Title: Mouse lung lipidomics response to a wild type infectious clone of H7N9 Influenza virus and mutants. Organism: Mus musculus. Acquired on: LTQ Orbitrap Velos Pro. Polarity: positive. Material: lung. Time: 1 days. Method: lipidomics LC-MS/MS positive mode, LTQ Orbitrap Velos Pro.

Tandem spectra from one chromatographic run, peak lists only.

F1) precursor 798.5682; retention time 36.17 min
780.5812 100
184.0250 41
613.6595 16
739.5231 14
657.5820 12
762.5945 4
639.6413 4
615.6437 4
781.6121 4

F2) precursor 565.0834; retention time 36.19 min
371.0538 100
547.4967 31
546.8046 14
548.4873 10
509.2686 9
477.3073 7
505.4241 6
507.5224 5
529.4690 5
449.3304 5
520.7372 5
519.3868 4
403.0125 4
555.9660 4
445.1265 3
504.5104 3
446.2179 3
453.1983 3

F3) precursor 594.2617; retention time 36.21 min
489.0987 100
447.0543 23
429.1754 17
576.4243 10
399.2018 6
490.3826 6
357.0670 4
549.5162 4
531.4786 4

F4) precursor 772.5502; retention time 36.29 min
183.9860 100
754.5532 29
772.5514 11
713.4951 9
631.5463 9
589.5995 5
385.2550 5
388.2065 4
755.6294 4
355.1387 3
674.4487 3

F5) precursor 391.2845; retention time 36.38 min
148.9596 100
279.1091 96
113.0931 34
166.9848 23
261.1163 21
373.3988 6
260.3183 5

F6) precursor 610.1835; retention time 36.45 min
355.0699 100
285.0097 41
221.0842 33
149.0449 22
299.0620 21
281.0513 18
239.0948 15
400.9852 14
415.0364 8
266.9986 8
418.9947 7
344.9767 7
167.0552 4
225.0428 4
184.0732 3

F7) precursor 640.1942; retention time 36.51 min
296.9997 100
595.0295 97
281.0486 92
371.0869 89
355.1510 65
535.1447 43
299.1681 38
583.2794 29
622.5715 28
455.4055 24
373.1638 20
621.6646 20
503.0894 16
577.6715 14
584.3084 13
576.9516 12
623.5046 11
581.9566 10

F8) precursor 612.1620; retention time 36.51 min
357.0673 100
355.0701 74
356.0709 38
221.0840 31
285.0098 23
149.0447 22
299.0615 20
287.0061 18
281.0517 17
417.0342 15
402.9811 13
301.0579 13
239.0946 12
223.0789 11
283.0486 11
286.0104 9
222.0842 7
420.9923 7

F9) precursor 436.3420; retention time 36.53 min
100.1122 100
98.9842 51
149.0233 37
324.2317 29
264.2686 18
113.0592 7
251.0478 6
210.9514 6
203.1038 5
393.6580 5
306.8228 5
374.1438 4
281.3018 4
97.1191 4
181.0278 4
115.0786 4
108.8442 4
122.8506 4

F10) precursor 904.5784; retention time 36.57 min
817.5602 100
816.4758 98
886.4872 79
904.5720 76
844.6810 74
599.5029 61
645.5695 43
719.6129 39
887.5333 27
845.5903 23
873.4156 23
765.5215 20
854.7047 19
846.6946 18
852.8473 17
818.4720 17
872.5817 15
782.5201 14

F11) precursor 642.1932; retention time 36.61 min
597.1454 100
373.1368 48
281.0373 44
299.1410 42
283.0640 42
624.5237 41
297.1053 37
357.1270 35
282.1271 26
623.6483 25
579.3499 25
355.1056 15
625.4187 14
301.2484 13
561.5874 13
375.2686 12
372.2813 11
505.1174 11

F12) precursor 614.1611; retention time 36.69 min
597.2032 100
596.5707 41
373.1175 31
299.0330 28
357.0578 25
297.0092 25
281.0451 19
283.0212 19
298.1597 11
301.0516 10
359.1324 9
371.1168 9
551.4586 8
355.1259 7
358.1642 7
356.1519 7
372.0891 7
375.1372 7

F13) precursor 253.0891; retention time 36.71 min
235.1111 100
211.0240 67
194.9683 66
217.2381 23
193.0827 15
207.2288 15
197.1678 8
175.0293 7
177.0146 7
137.1587 7
123.0127 6
157.0796 6
153.1246 5
209.2047 5
141.0577 4
113.0253 4
196.1384 4
151.0494 4

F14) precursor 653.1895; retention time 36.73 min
635.5459 100
590.7803 58
634.7469 49
607.4814 37
468.3925 34
636.4843 31
589.5704 27
184.1541 26
369.3384 26
637.1899 23
513.4060 22
367.2370 21
594.7966 20
595.4357 20
341.3824 19
608.5778 19
593.5057 18
461.3633 18

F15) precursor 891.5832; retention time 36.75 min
873.6840 100
706.6479 67
804.6271 60
874.5911 39
891.5725 38
832.6317 34
831.5183 27
805.7333 24
855.5980 23
859.8041 22
828.5919 21
652.5870 21
507.1693 19
860.6550 17
759.1989 17
806.6532 17
803.7444 16
790.4557 16

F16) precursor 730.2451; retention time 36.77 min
184.0733 100
589.4810 20
277.2174 16
409.0578 3

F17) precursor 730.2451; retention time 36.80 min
445.0896 100
589.5026 78
429.0575 69
355.0443 42
371.0475 40
667.1323 36
281.0026 21
297.0326 17
519.1216 16
184.0622 16
223.0073 14
712.5830 13
670.5182 10
207.0086 9
545.5073 7
711.6608 6
429.7311 5
314.8461 4

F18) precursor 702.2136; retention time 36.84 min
684.5984 100
685.5797 68
667.0903 50
683.9437 45
517.4812 35
626.6570 33
364.2922 33
644.7599 33
184.0857 30
445.2367 25
429.1494 21
503.3835 18
639.4775 18
657.6697 16
642.5692 15
565.4684 14
371.2306 14
519.2260 13

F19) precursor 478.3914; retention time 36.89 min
113.0597 100
99.0448 97
100.1123 95
184.0729 86
115.0749 84
97.0643 76
416.7929 74
353.9690 60
348.7217 55
325.6893 54
179.0601 54
222.7402 54
375.2504 53
124.9417 52
121.1039 51

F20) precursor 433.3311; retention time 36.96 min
293.1356 100
320.9230 88
289.0834 83
307.1579 71
322.9748 71
141.0320 70
127.0022 69
275.1258 67
415.3750 32
85.0784 30
148.9938 18
416.3634 16
319.0305 14
99.1135 14
321.9432 11
167.0367 10
388.3269 10
210.7982 9

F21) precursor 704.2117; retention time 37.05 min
184.0181 100
685.9304 80
686.6141 44
695.5877 33
563.6039 30
617.5146 23
644.5298 22
519.4466 21
687.4416 18
646.4365 18
574.4575 17
591.0717 14
447.2612 13
641.0530 13
606.4742 12
431.2840 11
528.0453 10
558.8242 9

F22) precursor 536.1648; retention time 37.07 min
299.0619 100
281.0513 82
149.0449 55
415.0369 45
344.9765 23
359.0285 14
221.0844 13
341.0179 11
167.0554 11
223.0634 10
326.9656 8
239.0948 6
147.0656 5
225.0434 4
424.2112 3

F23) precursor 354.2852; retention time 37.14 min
103.0715 100
175.0552 76
337.2342 41
336.3082 10
266.9950 10
309.2583 6

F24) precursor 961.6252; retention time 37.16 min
943.6345 100
821.6010 69
841.6804 60
876.7002 40
786.6705 39
730.5728 39
925.3779 36
584.6044 30
550.3510 30
677.4313 29
537.1614 26
578.4869 26
634.5205 26
898.7135 25
617.5233 24
903.6228 24
568.2903 23
874.6687 23

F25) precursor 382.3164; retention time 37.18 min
103.0385 100
175.0559 44
337.2727 25
364.3385 22
365.2879 9
322.3247 5
347.2848 4
319.3841 3

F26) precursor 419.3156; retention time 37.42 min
275.0385 100
127.0105 42
148.9273 19
293.1198 16
289.0797 16
85.1034 13
261.0419 12
401.3669 9
141.0517 7
71.0970 6
113.1163 4

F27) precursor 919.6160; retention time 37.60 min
901.7094 100
832.8748 81
833.6956 49
734.7321 32
635.3851 29
802.1029 23
861.9008 22
770.6553 21
799.6588 20
883.5178 17
633.4339 16
493.7211 16
757.9147 16
828.1223 14
831.6133 14
689.0068 13
566.9594 13
889.0732 13

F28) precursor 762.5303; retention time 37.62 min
577.5612 100
399.2597 48
621.5342 39
744.5337 25
183.9836 17
364.3093 9
638.5966 4

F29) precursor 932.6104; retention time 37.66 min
847.7461 100
874.8302 95
872.6664 82
914.6740 56
870.5303 39
896.5620 36
789.3383 35
800.7294 32
856.7229 25
845.3846 24
902.8215 23
900.1437 23
869.8579 22
909.9755 21
671.6158 21
858.5660 20
537.5422 19
747.5107 19

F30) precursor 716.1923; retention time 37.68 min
653.1252 100
505.1385 24
637.2073 13
698.3424 12
489.1828 7
371.0945 6
431.1492 5
618.5792 5
575.6594 5
670.9480 4
699.4015 4
609.2520 4
415.1605 4
579.1376 4

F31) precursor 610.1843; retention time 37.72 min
285.0098 100
355.0699 98
221.0842 62
149.0450 48
299.0620 44
281.0512 36
400.9849 31
239.0949 28
418.9957 19
266.9993 18
344.9767 18
167.0550 8
225.0431 6
415.0360 6
326.9659 5
268.9770 5
147.0653 4

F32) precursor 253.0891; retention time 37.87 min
235.2077 100
211.0462 96
195.0008 59
217.2552 25
193.2102 22
197.1692 12
207.1798 10
147.1568 6
169.0703 6
137.0055 6
236.0638 5
165.1913 5
189.1820 4
209.2152 4
175.1515 4
111.1530 4
141.1105 3

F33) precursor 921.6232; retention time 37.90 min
903.6050 100
904.6821 67
861.6223 60
791.5208 52
862.4530 51
885.7462 44
736.6538 42
637.3041 38
863.7156 36
836.7260 30
592.5424 29
343.1758 29
461.4456 29
834.5856 27
900.0673 26
806.6941 25
871.5823 25
829.6205 24

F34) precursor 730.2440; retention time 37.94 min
429.0422 100
445.1393 76
183.8898 58
371.1111 52
667.2699 52
589.4506 52
712.6541 32
355.1061 31
670.6853 30
711.8124 23
653.1239 22
281.0515 20
222.9586 20
545.4221 19
669.9874 15
519.0615 14
503.2185 13
666.4337 13

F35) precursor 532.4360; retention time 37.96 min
487.1971 100
433.2621 77
514.3983 62
515.3752 56
431.2677 19
472.4843 17
469.3052 17
451.3159 11
474.4362 11
497.5076 8
265.8542 7
415.2467 7
402.2080 6
343.3083 6
297.3061 6
283.2199 5
289.1633 5
504.5391 5

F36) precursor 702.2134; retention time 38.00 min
684.5493 100
685.6683 77
644.5847 42
184.0250 34
628.3367 31
517.5784 26
503.4375 21
639.4844 20
658.5716 19
539.5811 19
626.3483 19
683.6851 18
400.2660 18
561.5511 18
445.2675 18
656.7811 18
506.7677 17
364.3510 16

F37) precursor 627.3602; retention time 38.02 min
341.2925 100
609.4034 15
195.0780 14
569.2636 7
269.2067 6
342.2039 6
582.3660 5
567.4243 4
584.8786 4
343.3411 4
564.5740 3

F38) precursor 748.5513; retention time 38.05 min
183.9616 100
730.5072 47
607.4042 8
364.2067 7
605.5450 7
563.5966 6
494.3327 6
496.4223 5
385.2309 5
365.2666 5
650.5228 5
731.5708 3
366.2563 3

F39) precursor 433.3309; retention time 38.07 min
275.0562 100
141.0797 87
127.0522 81
289.0980 71
293.1802 56
85.0890 41
307.2603 35
99.0901 17
320.8839 13
148.9955 8
322.9610 7
289.7827 4
415.2285 3

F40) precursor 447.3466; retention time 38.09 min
289.0829 100
141.0776 71
431.1073 44
307.1544 38
99.0625 21
429.4033 15
430.3203 8
384.1276 4
343.1129 4
387.3800 4
148.9467 4
366.1137 3

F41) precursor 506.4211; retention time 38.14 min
461.2701 100
488.3853 31
489.3436 18
155.0422 16
443.3222 16
490.1088 10
419.1813 8
464.4882 7
283.1394 6
447.2824 6
463.3067 5
425.1462 5
448.2854 4
123.0983 4
408.2664 4
446.4122 4
407.3088 4
433.1787 4

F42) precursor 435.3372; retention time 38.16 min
322.8942 100
417.3365 81
276.1902 66
127.1217 64
141.1259 57
142.1309 49
291.1649 47
290.2265 45
277.2218 44
128.0638 43
295.1714 34
309.2769 33
294.1321 33
320.9411 31
324.9564 29
275.2489 27
377.3231 18
99.1296 18

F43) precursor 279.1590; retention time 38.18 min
204.9670 100
261.1635 26
148.9263 25
243.1693 7
167.0428 7
223.1141 5
233.1931 5
219.1281 4
221.1313 3
237.1525 3

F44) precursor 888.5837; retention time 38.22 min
703.6954 100
801.6599 83
800.5923 72
870.6471 38
857.7147 35
455.3935 33
829.5725 33
456.4035 22
828.6084 17
856.7070 15
871.9133 11
701.5698 10
852.8438 10
814.6110 10
782.7070 10
704.4121 10
557.5169 9
685.6067 9

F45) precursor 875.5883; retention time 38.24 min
690.5807 100
857.6742 67
788.5992 24
816.4741 23
790.6471 20
830.6284 19
843.7050 19
623.4691 17
770.6533 17
525.3757 15
815.4960 14
789.5652 14
839.8811 14
524.3966 12
844.5942 10
825.5846 9
817.5538 9
729.6173 9

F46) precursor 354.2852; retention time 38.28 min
103.0880 100
175.0560 65
337.2132 32
336.3543 10
266.9513 4
309.2097 3

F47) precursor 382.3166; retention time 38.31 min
103.0328 100
175.0359 49
364.2430 26
337.1783 16
365.3011 9

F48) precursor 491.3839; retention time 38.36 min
446.3515 100
473.3457 93
403.0911 28
431.2852 21
433.2857 16
445.4498 15
416.9887 10
474.4698 9
427.3792 7
410.0215 7
377.2997 7
447.4410 7
435.3529 6
321.2150 6
358.2098 6
428.3623 6
305.2552 5
432.1830 5

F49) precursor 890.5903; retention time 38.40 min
705.6338 100
872.5770 67
803.6505 60
651.5708 58
802.4779 32
873.5067 30
606.2700 25
854.5685 21
831.5885 18
859.5787 17
608.3700 13
805.3530 13
562.3287 12
801.5393 10
816.5339 9
591.6787 8
750.0189 8
585.0092 7

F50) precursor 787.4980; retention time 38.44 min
769.4999 100
602.6238 71
183.9792 59
663.5519 45
524.3188 25
646.5331 22
219.1014 13
742.5690 12
770.5833 12
664.4990 11
729.6396 10
568.3510 10
728.4039 9
713.5552 8
727.5327 8
350.1899 8
744.6696 8
468.2347 6

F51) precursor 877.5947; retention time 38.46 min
791.5098 100
859.6818 56
877.5848 51
790.6433 43
792.6093 29
819.6246 28
789.6261 18
817.5413 17
578.6394 16
692.0372 15
772.5609 15
575.6404 14
757.6559 12
833.8134 12
631.5568 11
845.5353 11
577.4681 11
693.5667 11

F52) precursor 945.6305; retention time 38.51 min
770.5680 100
592.3363 61
927.6649 49
552.4531 45
362.2386 44
219.1607 36
714.5947 27
900.5636 25
647.6274 22
496.3459 17
742.4553 16
844.5817 14
679.4847 14
524.3412 13
648.4199 12
279.1474 12
306.0699 11
761.1967 11

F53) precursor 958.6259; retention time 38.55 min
940.7518 100
922.5341 46
524.2594 36
873.5811 35
738.6857 25
898.5503 24
800.5984 20
796.7764 20
759.1714 19
823.6321 16
871.5459 15
878.5710 15
856.3932 15
632.4912 14
674.2783 14
654.1039 14
912.4652 14
864.7915 13

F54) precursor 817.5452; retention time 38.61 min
184.0731 100
505.2314 16
632.5663 15
433.2349 14
185.0770 13
600.5093 9
313.2748 9
219.1742 8
487.2238 7
463.2245 5
479.2117 5
461.2073 5
195.0010 4
752.4296 4
168.0042 3
299.7753 3
532.7876 3
662.5948 3

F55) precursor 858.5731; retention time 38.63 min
207.9978 100
184.0731 73
771.4863 62
673.5164 43
120.9661 21
651.5332 14
487.2146 8
110.0210 5
691.5219 3

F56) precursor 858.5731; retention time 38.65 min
673.5234 100
771.6067 82
840.6204 23
651.6750 19
207.9868 12
858.5685 9
799.5571 6
692.5074 6
671.5292 5
841.7609 5
674.5109 5
672.5624 5
772.7799 5
798.5051 4
770.8829 4
822.5565 3
760.6625 3

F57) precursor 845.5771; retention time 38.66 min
219.1741 100
184.0731 85
662.4821 47
217.1585 16
185.0770 14
260.1635 11
346.1749 11
786.4756 10
507.2347 9
222.0154 7
506.2351 7
406.2945 5
120.9649 5
704.4811 5
464.6844 4
304.2260 4
132.8756 4
591.0846 4

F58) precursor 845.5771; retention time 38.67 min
564.3273 100
632.3383 54
219.0917 37
660.6583 29
346.2333 19
786.5231 17
217.1120 14
688.4368 14
827.6066 12
576.1855 10
782.5453 6
506.2696 5
507.3618 5
687.5034 4
631.4480 4
744.5765 4
785.5320 3

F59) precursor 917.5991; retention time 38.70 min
899.5718 100
770.6763 99
830.5071 70
592.2444 63
524.3061 43
832.6304 42
552.4777 41
900.7452 39
815.7589 38
831.5480 36
732.6937 35
859.6692 34
634.2555 32
854.5852 29
633.2940 27
844.5790 26
777.4634 25
673.6415 24

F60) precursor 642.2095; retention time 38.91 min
355.0698 100
237.0791 44
285.0097 23
299.0617 21
359.0286 19
281.0514 18
223.0636 16
341.0182 12
149.0448 7
266.9993 6
429.0908 6
225.0426 5
371.1016 4
221.0843 4
163.0604 3

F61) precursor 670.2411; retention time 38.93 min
355.0760 100
593.1078 97
371.0963 84
445.1262 50
607.2267 19
223.0296 17
577.1136 10
206.9714 5
429.1314 5
281.0867 4

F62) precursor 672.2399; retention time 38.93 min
595.1215 100
357.0504 65
373.0743 44
447.0843 38
355.0475 35
609.2460 26
372.0288 26
371.0677 24
356.0451 24
594.2668 16
446.1462 13
222.9604 12
445.1431 11
579.2252 10
431.1322 5
225.0849 5
593.3088 4
207.0066 4

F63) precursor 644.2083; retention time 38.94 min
595.0455 100
373.0823 30
447.0952 21
357.0546 19
371.0919 17
609.1213 16
372.1016 13
355.0851 11
223.0145 8
356.0612 6
446.2177 6
579.0480 5
445.0695 5
225.0463 4
595.6818 3

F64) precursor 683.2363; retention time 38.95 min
665.4743 100
638.4052 96
664.7466 89
498.3403 64
637.5518 43
625.6733 37
624.5319 31
647.1820 30
619.5988 30
623.5027 29
620.5724 25
585.5471 20
197.1506 19
670.4653 19
398.3562 18
475.4556 18
335.2275 17
426.2183 16

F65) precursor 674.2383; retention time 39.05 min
597.1367 100
357.0751 44
373.0782 40
359.0669 26
611.1729 26
358.0994 25
375.0682 23
449.1251 21
447.1664 20
374.1096 19
356.0995 19
596.2388 18
448.1404 11
372.1402 9
225.0366 8
581.2545 8
355.1276 7
656.6462 7

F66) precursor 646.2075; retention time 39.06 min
597.0206 100
373.0388 21
611.1213 17
357.0247 16
449.0713 16
375.1332 14
358.9955 11
374.0411 9
447.0926 9
358.0428 7
224.9562 6
448.1294 5
372.0512 5
356.1004 5
581.1001 4
222.9603 4
371.1002 4

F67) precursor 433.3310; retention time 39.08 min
275.0474 100
289.0787 97
141.0698 62
127.0329 59
85.1075 31
307.1257 20
293.1351 19
99.0819 15
148.9681 6
320.9381 4

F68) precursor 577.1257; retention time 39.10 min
355.0333 100
220.9937 72
559.4919 60
281.0540 51
415.1416 48
560.4260 32
558.5033 27
489.0764 24
265.3254 21
568.9724 13
519.1763 12
239.0105 12
445.1334 11
517.4916 10
295.0638 10
503.5180 9
237.1376 7
197.0197 7

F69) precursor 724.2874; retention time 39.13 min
390.2463 100
386.1676 71
706.5691 52
583.5376 35
335.2505 30
364.2705 23
365.1866 19
339.2063 18
626.7582 11
665.5223 11
360.1978 11
707.4840 10
705.5974 10
359.2130 10
361.3359 10
366.1854 8
245.2336 8
664.8534 8

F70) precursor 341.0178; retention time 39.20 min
324.9839 100
323.2058 99
325.9391 73
281.1391 57
267.1694 29
299.3159 28
295.2155 24
285.2756 24
322.3401 18
305.3055 16
296.1777 15
95.0990 15
266.2039 13
197.1994 12
277.1771 11
324.2080 11
209.0332 10
239.1580 9

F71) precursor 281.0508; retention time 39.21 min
263.2017 100
221.1291 58
245.2869 26
123.1239 10
235.2667 9
207.1004 8
105.1049 8
239.2850 7
138.9807 5
253.2043 4
181.1396 4
222.1512 3
169.2134 3
183.1528 3
236.2252 3

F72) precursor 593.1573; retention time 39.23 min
355.1285 100
575.4831 40
574.6369 24
371.0739 21
399.2740 15
195.0334 14
533.3795 14
535.4475 11
584.9879 10
163.1494 8
537.3956 8
547.3075 7
561.3249 7
549.4739 7
548.4808 7
477.1610 7
576.4637 6
577.1902 6

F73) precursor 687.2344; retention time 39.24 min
431.1158 100
432.1633 96
430.0573 67
668.6381 63
356.0558 58
610.1711 47
589.6450 41
669.5205 40
429.1436 39
627.4341 36
629.3711 36
372.1074 23
657.3650 23
624.4146 23
652.3004 21
357.1741 20
267.9113 16
355.1673 15

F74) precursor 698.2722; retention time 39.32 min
364.2847 100
680.5778 30
639.4183 26
335.2542 23
600.5223 19
347.3058 13
574.6476 10
557.5627 9
369.1887 8
679.8931 7
652.8995 7
640.5417 7
638.3307 7
617.4631 6
505.2746 6
635.3222 6
681.5325 6
494.3164 5
